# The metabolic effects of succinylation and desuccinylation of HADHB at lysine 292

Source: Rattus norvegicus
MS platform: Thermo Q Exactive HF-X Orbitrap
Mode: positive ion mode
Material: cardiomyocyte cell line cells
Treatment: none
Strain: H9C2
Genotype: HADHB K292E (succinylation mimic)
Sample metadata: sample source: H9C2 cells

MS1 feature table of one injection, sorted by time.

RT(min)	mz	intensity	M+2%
2.17	168.0637	2.2e6	-
2.17	258.6633	1.9e6	-
2.17	223.0210	1.9e6	-
2.17	373.2435	1.2e6	-
2.17	328.8625	1.2e6	-
2.18	265.1701	7.4e6	-
2.18	255.8135	2.8e6	-
2.18	435.2703	1.9e6	-
2.18	297.6524	1.6e6	-
2.18	216.7905	1.5e6	-
2.18	99.5317	1.5e6	-
2.18	201.1233	9.6e5	-
2.19	290.5147	3.9e6	-
2.19	274.1753	3.3e6	-
2.19	439.7181	1.8e6	-
2.19	429.2384	1.4e6	-
2.19	233.8764	1.2e6	-
2.19	113.0171	8.5e5	-
2.20	270.1356	9.2e6	-
2.20	98.5126	9.0e6	-
2.20	81.5211	5.7e6	-
2.20	233.6362	3.8e6	-
2.20	254.0919	3.7e6	-
2.20	297.0823	3.6e6	-
2.20	146.0812	3.5e6	-
2.20	279.6853	2.8e6	-
2.20	229.1551	2.6e6	-
2.20	162.1104	2.0e6	-
2.20	118.0733	1.9e6	-
2.20	536.7985	1.5e6	-
2.20	248.0847	1.3e6	-
2.20	146.0192	1.2e6	-
2.20	206.0404	1.0e6	-
2.22	419.2488	8.2e6	-
2.22	134.0903	3.8e6	-
2.22	244.1656	1.9e6	-
2.22	293.7062	1.8e6	-
2.22	467.2716	1.5e6	-
2.22	94.0736	1.5e6	-
2.22	338.3410	9.1e5	-
2.23	149.0786	1.0e7	-
2.23	136.1060	1.0e7	-
2.23	137.1127	9.2e6	-
2.23	147.0990	8.9e6	-
2.23	173.0789	7.9e6	-
2.23	149.1124	7.9e6	-
2.23	123.0967	7.9e6	-
2.23	170.0601	7.7e6	-
2.23	121.0839	7.4e6	-
2.23	174.0848	6.9e6	-
2.23	414.2185	6.5e6	-
2.23	190.0840	4.6e6	-
2.23	145.0841	4.2e6	-
2.23	208.1162	3.2e6	-
2.23	351.2063	3.0e6	-
2.23	114.0554	2.6e6	-
2.23	133.0843	2.5e6	-
2.23	376.7062	2.4e6	-
2.23	120.0765	2.4e6	-
2.23	231.1040	1.8e6	-
2.23	95.0797	1.7e6	-
2.23	327.6818	1.6e6	-
2.23	181.9929	1.5e6	-
2.23	219.8181	1.4e6	-
2.23	135.1006	1.3e6	-
2.23	127.1233	9.4e5	-
2.24	227.0784	9.4e6	-
2.24	132.0814	8.3e6	-
2.24	157.0836	6.0e6	-
2.24	376.5511	5.2e6	-
2.24	130.0651	4.8e6	-
2.24	350.7047	4.1e6	-
2.24	143.0734	3.5e6	-
2.24	327.5114	3.3e6	-
2.24	115.0545	3.0e6	-
2.24	350.9552	2.6e6	-
2.24	253.6361	2.5e6	-
2.24	142.0653	2.5e6	-
2.24	119.0687	2.3e6	-
2.24	536.1650	2.0e6	-
2.24	160.0757	2.0e6	-
2.25	249.0607	1.9e6	-
2.25	332.6930	1.6e6	-
2.25	467.6041	1.3e6	-
2.25	295.1653	1.3e6	-
2.25	357.8040	1.3e6	-
2.25	137.5294	1.1e6	-
2.27	217.4614	6.1e6	-
2.27	291.2523	3.1e6	-
2.27	536.2983	2.4e6	-
2.27	118.0605	1.2e6	-
2.27	85.0290	9.7e5	-
2.28	401.2517	4.3e6	-
2.28	187.0947	2.0e6	-
2.28	357.6032	1.6e6	-
2.29	484.7428	7.4e6	-
2.29	236.6654	3.0e6	-
2.29	272.8273	2.2e6	-
2.29	247.1654	1.4e6	-
2.29	317.1815	1.2e6	-
2.29	179.0918	1.0e6	-
2.29	100.0398	9.2e5	-
2.29	131.5338	9.0e5	-
2.30	80.0500	1.1e7	-
2.30	529.2749	8.6e6	-
2.30	231.1700	6.6e6	-
2.30	410.1057	6.1e6	-
2.30	529.0268	4.5e6	-
2.30	529.7786	2.4e6	-
2.30	112.0763	2.3e6	-
2.30	222.1702	1.9e6	-
2.30	171.1007	1.1e6	-
2.30	165.1125	1.0e6	-
2.32	708.1125	1.0e7	-
2.32	567.4876	5.3e6	-
2.32	201.0726	3.8e6	-
2.33	708.8618	5.0e6	-
2.33	241.0741	2.2e6	-
2.33	428.2398	1.5e6	-
2.33	444.2835	1.5e6	-
2.33	143.0074	1.5e6	-
2.33	251.1733	1.3e6	-
2.33	445.9986	1.3e6	-
2.33	142.0863	1.1e6	-
2.33	103.0550	9.6e5	-
2.33	83.0500	8.7e5	-
2.34	277.1047	7.0e6	-
2.34	91.0549	6.6e6	-
2.34	141.0103	6.1e6	-
2.34	202.0358	5.9e6	-
2.34	117.0575	3.5e6	-
2.34	292.6921	3.2e6	-
2.34	244.0119	3.2e6	-
2.34	369.2050	2.3e6	-
2.34	618.5652	2.3e6	-
2.34	222.6500	2.2e6	-
2.34	351.2129	2.2e6	-
2.34	137.0152	2.2e6	-
2.34	260.1613	2.0e6	-
2.34	132.0770	1.7e6	-
2.34	222.0293	1.4e6	-
2.34	328.0114	1.2e6	-
2.34	155.0395	1.1e6	-
2.34	187.0647	8.3e5	-
2.35	564.2945	8.2e6	-
2.35	261.1440	7.0e6	-
2.35	320.1675	7.0e6	-
2.35	272.1777	3.9e6	-
2.35	331.0024	2.4e6	-
2.35	414.2371	2.2e6	-
2.35	331.1982	1.8e6	-
2.35	379.2188	1.4e6	-
2.35	566.2848	1.3e6	-
2.35	520.1404	1.3e6	-
2.35	318.1493	1.3e6	-
2.35	290.1707	1.2e6	-
2.35	171.1380	1.1e6	-
2.35	233.0590	1.0e6	-
2.35	593.1573	1.0e6	-
2.37	618.8129	3.0e6	-
2.37	494.9441	3.0e6	-
2.37	264.1809	2.2e6	-
2.37	413.9845	2.1e6	-
2.37	610.1868	1.5e6	-
2.37	728.3911	1.3e6	-
2.37	310.1805	8.3e5	-
2.38	293.1829	4.6e6	-
2.38	494.7135	4.2e6	-
2.38	333.8680	2.6e6	-
2.38	353.1998	2.1e6	-
2.38	256.8492	1.5e6	-
2.38	302.1445	9.4e5	-
2.38	144.0240	9.2e5	-
2.39	497.2763	3.2e6	-
2.39	676.3339	2.5e6	-
2.39	314.5226	2.2e6	-
2.39	428.7467	2.2e6	-
2.39	676.0873	2.1e6	-
2.39	362.9414	1.9e6	-
2.39	651.0724	1.5e6	-
2.39	502.2966	1.5e6	-
2.39	212.8080	1.4e6	-
2.39	351.1917	1.2e6	-
2.39	374.8549	1.0e6	-
2.39	135.0808	8.1e5	-
2.40	513.9378	5.4e6	-
2.40	381.5264	5.3e6	-
2.40	362.6896	4.8e6	-
2.40	343.5405	4.2e6	-
2.40	271.1564	3.3e6	-
2.40	490.7627	1.8e6	-
2.40	347.1350	1.5e6	-
2.40	650.8227	1.4e6	-
2.40	251.6653	1.3e6	-
2.40	318.7077	1.1e6	-
2.40	590.5065	1.1e6	-
2.40	492.2630	1.1e6	-
2.40	174.0218	8.4e5	-
2.42	219.0804	9.2e6	-
2.42	901.3929	4.4e6	-
